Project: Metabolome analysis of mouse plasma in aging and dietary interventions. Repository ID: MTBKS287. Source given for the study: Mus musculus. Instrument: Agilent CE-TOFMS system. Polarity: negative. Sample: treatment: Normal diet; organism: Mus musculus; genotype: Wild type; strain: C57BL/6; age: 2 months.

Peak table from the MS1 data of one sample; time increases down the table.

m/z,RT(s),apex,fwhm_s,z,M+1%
58.941,937,4.7e3,9,-,-
120.888,937,2.6e3,9,-,-
89.022,937,1.9e3,9,-,-
58.753,938,4.3e3,7,-,-
60.845,938,2.9e3,8,-,-
121.323,938,2.1e3,5,-,-
118.324,938,2.0e3,6,-,-
120.358,938,4.6e3,5,-,-
121.176,938,2.4e3,5,-,-
61.308,938,2.1e3,7,-,-
120.702,939,3.0e3,3,-,-
121.284,939,2.0e3,5,-,-
61.591,939,1.7e3,7,-,-
61.719,939,1.5e3,5,-,-
61.112,940,2.7e3,5,-,-
120.638,940,3.3e3,5,-,-
118.248,940,2.1e3,6,-,-
60.184,941,6.8e3,29,-,-
61.090,941,3.3e3,5,-,-
122.041,941,2.8e3,10,-,-
94.018,942,4.5e3,15,-,-
194.989,942,2.2e3,7,-,-
124.035,942,1.7e3,7,-,-
65.998,942,1.4e3,16,-,-
89.027,944,1.9e3,6,-,-
120.173,944,7.1e3,4,-,-
61.108,944,2.8e3,5,-,-
118.211,944,2.0e3,7,-,-
92.336,945,3.1e3,8,-,-
91.037,945,3.1e3,7,-,-
122.037,945,2.6e3,5,-,-
61.737,945,1.5e3,5,-,-
59.864,946,9.0e3,4,-,-
194.984,946,2.3e3,17,-,-
120.664,946,3.2e3,5,-,-
92.218,947,4.5e3,7,-,-
58.807,947,4.2e3,6,-,-
121.823,947,1.4e3,5,-,-
120.964,948,2.4e3,4,-,-
61.376,948,1.9e3,5,-,-
58.785,948,4.3e3,5,-,-
117.055,948,2.3e3,20,-,-
194.988,948,2.1e3,9,-,-
118.843,948,1.6e3,5,-,-
60.618,949,3.6e3,7,-,-
92.358,949,3.2e3,5,-,-
106.021,950,1.9e3,9,-,-
120.453,950,4.2e3,5,-,-
194.983,950,2.2e3,4,-,-
121.304,950,2.0e3,6,-,-
61.340,950,2.0e3,5,-,-
121.586,950,1.7e3,7,-,-
60.722,951,3.2e3,5,-,-
60.414,952,4.5e3,5,-,-
134.044,952,3.0e3,110,-,-
61.399,952,2.0e3,8,-,-
123.993,952,1.8e3,18,-,-
61.866,952,1.4e3,12,-,-
119.746,952,9.9e3,16,-,-
61.140,952,2.5e3,5,-,-
60.536,953,4.0e3,4,-,-
120.920,953,2.5e3,5,-,-
60.954,953,2.5e3,5,-,-
121.457,953,1.8e3,7,-,-
94.991,953,1.7e3,5,-,-
65.997,954,1.5e3,8,-,-
58.941,954,4.6e3,3,-,-
92.191,955,5.1e3,5,-,-
89.024,955,1.9e3,7,-,-
61.957,955,1.5e3,9,-,-
61.902,955,1.4e3,6,-,-
120.243,956,5.8e3,8,-,-
120.395,956,4.5e3,5,-,-
61.090,956,3.3e3,12,-,-
60.677,956,3.3e3,3,-,-
92.162,957,6.0e3,18,-,-
121.227,957,2.3e3,4,-,-
61.545,957,1.7e3,7,-,-
72.993,957,1.4e3,25,-,-
150.048,958,1.5e3,7,-,-
60.166,959,6.9e3,7,-,-
77.022,959,1.9e3,12,-,-
121.278,960,2.1e3,11,-,-
61.335,960,2.0e3,7,-,-
60.890,961,2.7e3,4,-,-
89.026,961,1.7e3,4,-,-
60.446,961,4.5e3,3,-,-
58.838,961,4.0e3,6,-,-
60.772,961,3.0e3,5,-,-
118.489,961,1.9e3,5,-,-
121.688,961,1.6e3,9,-,-
124.035,962,2.0e3,8,-,-
94.991,962,1.9e3,20,-,-
61.427,963,1.9e3,6,-,-
118.084,963,1.8e3,7,-,-
123.990,963,1.7e3,13,-,-
118.895,963,1.6e3,7,-,-
60.727,963,3.2e3,5,-,-
120.728,963,3.0e3,5,-,-
61.746,963,1.5e3,7,-,-
120.689,964,3.1e3,5,-,-
106.021,964,1.8e3,3,-,-
61.628,965,1.5e3,5,-,-
163.027,965,1.8e3,11,-,-
150.048,965,1.4e3,5,-,-
120.173,966,7.4e3,13,-,-
119.975,966,6.4e3,5,-,-
194.983,966,2.4e3,3,-,-
118.463,966,2.0e3,8,-,-
61.582,966,1.7e3,5,-,-
118.160,967,2.0e3,13,-,-
59.891,967,8.4e3,5,-,-
61.491,967,1.8e3,6,-,-
60.854,968,2.7e3,6,-,-
60.554,969,3.9e3,7,-,-
60.954,969,2.6e3,7,-,-
60.116,969,8.7e3,6,-,-
61.363,969,2.0e3,9,-,-
92.553,969,1.9e3,5,-,-
61.545,969,1.7e3,5,-,-
61.655,969,1.7e3,5,-,-
60.166,970,7.0e3,7,-,-
179.020,970,3.0e3,9,-,-
118.305,971,2.1e3,5,-,-
118.388,971,1.9e3,9,-,-
167.019,971,3.4e3,12,-,-
60.831,971,2.8e3,7,-,-
92.392,971,2.7e3,5,-,-
118.933,971,1.8e3,11,-,-
59.932,972,7.6e3,5,-,-
120.229,972,6.2e3,5,-,-
121.528,972,1.8e3,7,-,-
194.989,973,2.3e3,17,-,-
118.964,973,1.7e3,11,-,-
106.021,974,2.1e3,8,-,-
60.252,975,6.0e3,4,-,-
120.766,975,3.0e3,6,-,-
61.527,975,1.8e3,7,-,-
120.689,976,3.2e3,5,-,-
121.855,976,1.4e3,11,-,-
121.323,977,2.1e3,5,-,-
58.967,977,4.4e3,7,-,-
120.606,977,3.5e3,6,-,-
89.026,977,2.0e3,19,-,-
118.927,977,1.8e3,3,-,-
118.527,978,1.9e3,8,-,-
61.737,979,1.6e3,6,-,-
60.401,979,4.7e3,14,-,-
682.024,979,1.6e3,71,-,-
72.997,979,1.5e3,4,-,-
118.552,980,1.8e3,5,-,-
121.509,980,1.7e3,4,-,-
92.699,980,1.5e3,4,-,-
119.828,981,8.6e3,6,-,-
92.391,981,2.9e3,7,-,-
61.144,981,2.4e3,6,-,-
118.192,981,2.1e3,6,-,-
94.018,981,4.5e3,10,-,-
58.678,981,4.2e3,6,-,-
92.313,981,3.5e3,6,-,-
124.035,981,1.9e3,11,-,-
60.184,983,6.9e3,14,-,-
118.084,983,2.0e3,9,-,-
123.991,983,1.9e3,16,-,-
120.173,985,7.2e3,9,-,-
61.090,985,3.1e3,15,-,-
121.355,985,2.0e3,6,-,-
59.841,985,9.8e3,7,-,-
120.421,985,4.3e3,5,-,-
120.459,985,4.3e3,5,-,-
121.176,985,2.6e3,6,-,-
150.043,985,1.4e3,12,-,-
60.116,986,9.0e3,5,-,-
61.449,986,1.9e3,7,-,-
61.135,987,2.5e3,4,-,-
194.984,987,2.3e3,9,-,-
66.000,987,1.4e3,24,-,-
60.166,988,6.8e3,18,-,-
146.044,988,5.2e3,12,1,14
94.015,988,4.6e3,15,-,-
144.995,989,2.0e3,7,-,-
92.637,989,1.6e3,5,-,-
61.947,989,1.4e3,5,-,-
92.162,989,6.2e3,5,-,-
58.967,989,4.4e3,6,-,-
92.397,989,2.8e3,9,-,-
118.305,989,1.9e3,5,-,-
124.034,990,1.9e3,10,-,-
150.053,990,1.6e3,8,-,-
60.772,991,2.8e3,5,-,-
62.030,991,2.4e3,12,-,-
61.609,991,1.6e3,5,-,-
194.988,991,2.2e3,5,-,-
61.327,991,2.0e3,5,-,-
60.963,992,2.6e3,13,-,-
120.939,992,2.5e3,6,-,-
61.363,992,2.0e3,6,-,-
106.021,992,1.9e3,25,-,-
59.918,993,8.2e3,4,-,-
58.678,993,4.1e3,3,-,-
